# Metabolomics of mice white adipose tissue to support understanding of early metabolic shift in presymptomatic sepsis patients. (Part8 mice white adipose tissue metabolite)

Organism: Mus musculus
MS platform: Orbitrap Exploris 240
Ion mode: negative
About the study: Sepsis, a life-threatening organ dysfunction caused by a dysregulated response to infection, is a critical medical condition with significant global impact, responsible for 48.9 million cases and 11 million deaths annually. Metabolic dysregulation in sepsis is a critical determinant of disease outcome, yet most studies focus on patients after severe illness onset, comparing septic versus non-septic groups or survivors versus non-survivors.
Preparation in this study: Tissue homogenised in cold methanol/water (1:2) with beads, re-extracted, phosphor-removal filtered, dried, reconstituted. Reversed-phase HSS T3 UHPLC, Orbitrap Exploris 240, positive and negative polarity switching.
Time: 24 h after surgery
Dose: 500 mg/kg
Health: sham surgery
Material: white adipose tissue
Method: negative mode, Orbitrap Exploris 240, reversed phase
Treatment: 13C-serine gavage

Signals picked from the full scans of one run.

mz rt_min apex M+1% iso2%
241.914 11.44 5.8e4 - -
83.931 11.44 5.8e4 - -
142.929 11.44 5.7e4 - -
201.867 11.44 4.5e4 - -
293.179 11.44 3.3e4 - -
223.951 11.46 4.9e4 - -
238.858 11.46 4.2e4 - -
325.907 11.46 3.8e4 - -
517.779 11.46 3.7e4 - -
208.977 11.46 3.3e4 - -
214.880 11.46 3.3e4 - -
333.864 11.46 3.2e4 - -
302.874 11.46 3.1e4 - -
178.904 11.47 3.7e4 - -
616.767 11.47 3.3e4 - -
198.932 11.48 5.7e4 - -
756.741 11.48 3.4e4 - -
588.820 11.48 3.3e4 - -
102.934 11.49 6.5e4 - -
539.825 11.49 3.2e4 - -
165.844 11.50 4.8e4 - -
530.792 11.50 3.7e4 - -
124.891 11.51 4.0e4 - -
778.710 11.51 3.5e4 - -
175.962 11.52 5.5e4 - -
624.755 11.52 4.6e4 - -
678.796 11.52 3.6e4 - -
101.981 11.54 4.2e4 - -
452.923 11.54 3.7e4 - -
186.934 11.54 3.6e4 - -
417.849 11.54 3.5e4 - -
348.839 11.54 3.3e4 - -
214.926 11.54 3.2e4 - -
190.923 11.54 3.1e4 - -
507.876 11.55 4.1e4 - -
582.881 11.55 3.9e4 - -
860.679 11.55 3.5e4 - -
219.951 11.57 9.2e4 - -
518.831 11.57 4.3e4 - -
544.819 11.57 4.0e4 - -
302.874 11.57 3.5e4 - -
748.725 11.57 3.2e4 - -
271.228 11.59 4.3e4 - -
550.800 11.59 3.3e4 - -
463.890 11.59 3.2e4 - -
793.691 11.60 4.7e4 - -
608.735 11.60 3.1e4 - -
98.939 11.61 1.2e5 - -
338.874 11.61 5.1e4 - -
131.944 11.61 4.8e4 - -
259.872 11.61 4.6e4 - -
86.947 11.61 4.0e4 - -
384.874 11.62 4.5e4 - -
117.000 11.62 3.9e4 - -
204.974 11.62 3.5e4 - -
667.704 11.62 3.1e4 - -
342.854 11.63 4.0e4 - -
617.767 11.63 3.6e4 - -
344.864 11.63 3.6e4 - -
624.707 11.63 3.3e4 - -
156.895 11.64 3.7e4 - -
556.720 11.64 3.3e4 - -
790.696 11.64 3.3e4 - -
538.826 11.64 3.2e4 - -
455.787 11.64 3.1e4 - -
171.947 11.65 4.0e4 - -
248.922 11.65 3.5e4 - -
451.808 11.65 3.5e4 - -
679.706 11.65 3.4e4 - -
414.851 11.65 3.3e4 - -
223.901 11.66 1.1e5 - -
102.934 11.66 8.3e4 - -
358.841 11.66 4.9e4 - -
602.766 11.66 3.8e4 - -
162.933 11.66 3.2e4 - -
219.951 11.68 1.2e5 - -
312.836 11.68 7.7e4 - -
147.947 11.68 6.1e4 - -
454.135 11.68 3.4e4 - -
385.163 11.68 3.4e4 - -
339.233 11.69 5.0e4 - -
860.678 11.69 4.1e4 - -
191.946 11.69 3.7e4 - -
365.884 11.69 3.3e4 - -
340.203 11.69 3.2e4 - -
123.911 11.69 3.1e4 - -
172.894 11.70 4.6e4 - -
343.893 11.70 4.3e4 - -
170.833 11.70 4.1e4 - -
274.960 11.70 4.0e4 - -
206.855 11.70 3.5e4 - -
142.929 11.70 3.5e4 - -
157.863 11.71 4.0e4 - -
100.953 11.71 3.3e4 - -
297.925 11.72 3.5e4 - -
507.876 11.73 3.5e4 - -
102.933 11.74 6.8e4 - -
147.939 11.74 3.9e4 - -
320.834 11.74 3.6e4 - -
670.029 11.75 9.1e4 - -
690.751 11.75 3.3e4 - -
672.026 11.76 6.6e4 - -
306.908 11.76 3.6e4 - -
324.846 11.76 3.1e4 - -
680.058 11.77 1.5e5 55 37
83.931 11.77 7.5e4 - -
174.952 11.77 4.6e4 - -
284.878 11.77 4.1e4 - -
357.922 11.77 3.7e4 - -
114.949 11.77 3.5e4 - -
285.853 11.77 3.3e4 - -
463.890 11.77 3.3e4 - -
141.936 11.77 3.3e4 - -
251.938 11.79 4.3e4 - -
89.941 11.79 4.0e4 - -
355.849 11.79 3.2e4 - -
309.857 11.80 4.6e4 - -
102.934 11.81 7.8e4 - -
654.806 11.81 5.3e4 - -
468.816 11.81 4.8e4 - -
187.098 11.81 3.6e4 - -
616.768 11.81 3.6e4 - -
318.891 11.81 3.3e4 - -
181.907 11.81 3.2e4 - -
414.851 11.81 3.1e4 - -
489.825 11.82 5.1e4 - -
278.890 11.82 4.5e4 - -
256.921 11.82 4.0e4 - -
538.801 11.82 4.0e4 - -
343.893 11.82 3.4e4 - -
202.929 11.82 3.1e4 - -
233.890 11.83 4.4e4 - -
165.894 11.83 3.9e4 - -
219.951 11.84 1.3e5 - -
519.778 11.84 4.1e4 - -
522.776 11.84 3.6e4 - -
321.872 11.84 3.2e4 - -
397.139 11.84 3.1e4 - -
201.867 11.85 3.8e4 - -
452.923 11.86 4.2e4 - -
535.807 11.86 3.8e4 - -
582.881 11.87 3.6e4 - -
266.896 11.87 3.5e4 - -
333.864 11.87 3.2e4 - -
206.855 11.88 3.7e4 - -
556.720 11.88 3.2e4 - -
118.993 11.88 3.1e4 - -
550.800 11.91 4.3e4 - -
394.817 11.91 3.8e4 - -
365.884 11.91 3.7e4 - -
159.860 11.91 3.2e4 - -
274.960 11.93 4.3e4 - -
591.762 11.93 3.2e4 - -
191.946 11.93 3.1e4 - -
102.934 11.94 7.2e4 - -
464.803 11.94 4.9e4 - -
231.871 11.94 4.2e4 - -
517.779 11.94 3.3e4 - -
481.793 11.94 3.1e4 - -
219.951 11.95 1.0e5 - -
557.871 11.95 3.7e4 - -
778.711 11.96 3.9e4 - -
166.994 11.96 3.8e4 - -
216.870 11.96 3.5e4 - -
790.696 11.96 3.4e4 - -
100.905 11.96 3.2e4 - -
488.778 11.96 3.1e4 - -
308.864 11.97 4.1e4 - -
130.984 11.97 3.9e4 - -
114.949 11.97 3.1e4 - -
519.778 11.99 4.5e4 - -
297.925 11.99 4.4e4 - -
124.891 11.99 4.4e4 - -
223.901 12.00 1.3e5 - -
175.962 12.00 5.2e4 - -
146.884 12.00 4.1e4 - -
189.940 12.00 3.6e4 - -
538.826 12.00 3.2e4 - -
147.947 12.02 5.1e4 - -
142.929 12.02 4.8e4 - -
426.829 12.02 4.3e4 - -
265.148 12.02 3.9e4 - -
669.750 12.02 3.7e4 - -
132.923 12.02 3.4e4 - -
437.814 12.02 3.3e4 - -
219.951 12.03 1.0e5 - -
582.881 12.03 3.7e4 - -
450.842 12.03 3.4e4 - -
343.893 12.03 3.3e4 - -
172.894 12.04 4.3e4 - -
320.834 12.04 3.2e4 - -
356.130 12.05 5.8e4 - -
101.981 12.05 3.3e4 - -
324.908 12.05 3.3e4 - -
624.707 12.07 3.9e4 - -
89.941 12.08 3.7e4 - -
302.874 12.08 3.6e4 - -
539.826 12.08 3.4e4 - -
535.807 12.08 3.4e4 - -
463.890 12.08 3.3e4 - -
522.775 12.08 3.1e4 - -
793.691 12.09 4.9e4 - -
544.819 12.09 4.5e4 - -
748.723 12.09 3.4e4 - -
136.906 12.10 3.4e4 - -
550.800 12.10 3.2e4 - -
102.933 12.11 7.1e4 - -
251.938 12.11 4.1e4 - -
186.934 12.11 3.9e4 - -
541.824 12.11 3.8e4 - -
141.936 12.11 3.6e4 - -
214.880 12.11 3.4e4 - -
223.901 12.13 1.2e5 - -
285.853 12.13 3.8e4 - -
617.768 12.14 3.8e4 - -
147.942 12.14 3.3e4 - -
348.839 12.15 3.8e4 - -
530.792 12.15 3.3e4 - -
494.816 12.15 3.3e4 - -
372.901 12.16 3.8e4 - -
309.857 12.17 4.4e4 - -
251.915 12.17 3.7e4 - -
306.908 12.17 3.3e4 - -
202.929 12.18 4.3e4 - -
248.922 12.18 3.9e4 - -
271.874 12.18 3.9e4 - -
606.039 12.19 6.6e4 56 -
131.944 12.19 3.9e4 - -
596.010 12.20 4.6e4 - -
328.891 12.20 3.3e4 - -
130.984 12.21 3.7e4 - -
314.848 12.21 3.1e4 - -
464.803 12.22 4.3e4 - -
414.851 12.22 3.2e4 - -
203.074 12.22 3.1e4 - -
330.899 12.24 3.8e4 - -
181.907 12.24 3.5e4 - -
327.906 12.24 3.1e4 - -
149.004 12.25 5.0e4 - -
325.907 12.25 3.9e4 - -
147.942 12.25 3.6e4 - -
102.933 12.26 7.0e4 - -
515.823 12.26 4.6e4 - -
766.695 12.26 3.8e4 - -
557.871 12.26 3.7e4 - -
192.890 12.26 3.3e4 - -
398.887 12.27 3.8e4 - -
256.868 12.27 3.5e4 - -
219.951 12.28 1.2e5 - -
171.947 12.28 5.5e4 - -
165.894 12.28 4.8e4 - -
385.163 12.28 3.3e4 - -
673.742 12.29 5.8e4 - -
290.890 12.29 3.5e4 - -
480.811 12.30 5.5e4 - -
748.724 12.30 3.7e4 - -
451.808 12.30 3.5e4 - -
187.097 12.30 3.1e4 - -
275.880 12.30 3.1e4 - -
320.834 12.31 3.5e4 - -
608.735 12.31 3.1e4 - -
159.887 12.32 3.5e4 - -
306.925 12.32 3.3e4 - -
166.994 12.33 4.1e4 - -
222.841 12.33 3.3e4 - -
157.863 12.33 3.3e4 - -
455.787 12.33 3.2e4 - -
200.859 12.35 1.4e5 - -
219.951 12.35 9.7e4 - -
312.836 12.35 6.6e4 - -
241.914 12.35 5.7e4 - -
259.872 12.35 4.7e4 - -
201.867 12.35 4.5e4 - -
402.867 12.35 4.0e4 - -
284.878 12.35 3.8e4 - -
114.949 12.35 3.8e4 - -
162.934 12.35 3.7e4 - -
202.929 12.35 3.2e4 - -
318.798 12.36 4.7e4 - -
214.880 12.36 3.8e4 - -
191.946 12.36 3.4e4 - -
146.884 12.36 3.3e4 - -
594.838 12.36 3.2e4 - -
102.934 12.37 7.8e4 - -
288.936 12.37 4.3e4 - -
178.904 12.37 3.6e4 - -
538.826 12.37 3.5e4 - -
223.901 12.38 1.3e5 - -
123.911 12.38 3.4e4 - -
246.908 12.38 3.3e4 - -
518.831 12.39 4.2e4 - -
221.842 12.39 4.1e4 - -
394.817 12.39 3.4e4 - -
276.896 12.39 3.4e4 - -
285.853 12.39 3.4e4 - -
487.170 12.40 4.7e4 - -
477.141 12.40 3.8e4 - -
522.776 12.40 3.1e4 - -
464.164 12.41 1.6e5 31 34
456.132 12.41 6.8e4 - -
556.720 12.41 3.6e4 - -
690.750 12.41 3.3e4 - -
474.193 12.42 1.2e5 28 -
454.135 12.42 1.0e5 - -
102.933 12.42 7.5e4 - -
266.896 12.42 4.4e4 - -
598.854 12.42 4.3e4 - -
464.803 12.42 4.2e4 - -
319.890 12.42 4.0e4 - -
262.858 12.42 3.4e4 - -
206.855 12.42 3.2e4 - -
223.901 12.44 9.6e4 - -
611.718 12.44 3.6e4 - -
452.923 12.44 3.3e4 - -
407.879 12.44 3.2e4 - -
672.780 12.45 4.9e4 - -
530.792 12.45 4.1e4 - -
89.941 12.45 3.8e4 - -
147.939 12.45 3.4e4 - -
102.934 12.47 7.1e4 - -
748.724 12.47 4.9e4 - -
417.849 12.48 4.2e4 - -
744.785 12.48 3.7e4 - -
147.935 12.48 3.7e4 - -
766.696 12.48 3.2e4 - -
539.826 12.48 3.1e4 - -
228.897 12.49 3.4e4 - -
208.977 12.50 4.0e4 - -
544.819 12.50 4.0e4 - -
344.864 12.50 3.8e4 - -
187.889 12.52 5.3e4 - -
624.707 12.52 3.5e4 - -
327.906 12.52 3.3e4 - -
219.951 12.53 1.0e5 - -
608.735 12.53 3.2e4 - -
147.942 12.54 3.2e4 - -
393.894 12.55 5.7e4 - -
216.870 12.55 4.6e4 - -
557.814 12.55 3.3e4 - -
319.890 12.55 3.3e4 - -
355.849 12.55 3.1e4 - -
131.944 12.56 3.8e4 - -
541.824 12.56 3.5e4 - -
102.933 12.57 7.0e4 - -
221.842 12.57 3.3e4 - -
102.957 12.57 3.3e4 - -
262.858 12.57 3.1e4 - -
223.901 12.59 1.1e5 - -
204.974 12.59 3.7e4 - -
100.953 12.59 3.4e4 - -
203.074 12.59 3.3e4 - -
104.929 12.60 4.7e4 - -
250.884 12.60 4.5e4 - -
176.949 12.60 3.9e4 - -
414.851 12.60 3.6e4 - -
260.981 12.60 3.2e4 - -
517.779 12.61 3.4e4 - -
138.899 12.61 3.3e4 - -
507.876 12.61 3.3e4 - -
118.993 12.62 4.4e4 - -
154.974 12.62 3.9e4 - -
756.741 12.62 3.5e4 - -
128.871 12.63 4.2e4 - -
426.829 12.63 3.9e4 - -
522.776 12.63 3.8e4 - -
141.936 12.64 3.4e4 - -
348.839 12.64 3.1e4 - -
223.901 12.65 1.3e5 - -
790.696 12.65 3.6e4 - -
557.871 12.65 3.1e4 - -
172.894 12.66 4.6e4 - -
257.920 12.66 4.4e4 - -
357.922 12.66 4.2e4 - -
312.837 12.66 4.1e4 - -
624.754 12.67 4.8e4 - -
165.844 12.67 4.7e4 - -
173.876 12.67 3.8e4 - -
187.873 12.67 3.6e4 - -
344.864 12.67 3.2e4 - -
403.850 12.67 3.2e4 - -
539.826 12.67 3.1e4 - -
260.902 12.67 3.1e4 - -
212.921 12.68 6.0e4 - -
302.874 12.68 4.3e4 - -
385.163 12.68 3.2e4 - -
102.934 12.70 8.4e4 - -
101.981 12.70 3.8e4 - -
121.923 12.71 5.1e4 - -
306.925 12.71 3.5e4 - -
340.203 12.71 3.2e4 - -
304.915 12.72 5.1e4 - -
325.907 12.72 3.9e4 - -
261.901 12.72 3.1e4 - -
251.938 12.73 4.4e4 - -
582.881 12.73 3.5e4 - -
171.947 12.73 3.2e4 - -
679.705 12.73 3.1e4 - -
308.864 12.74 4.8e4 - -
89.941 12.74 4.4e4 - -
266.896 12.74 4.1e4 - -
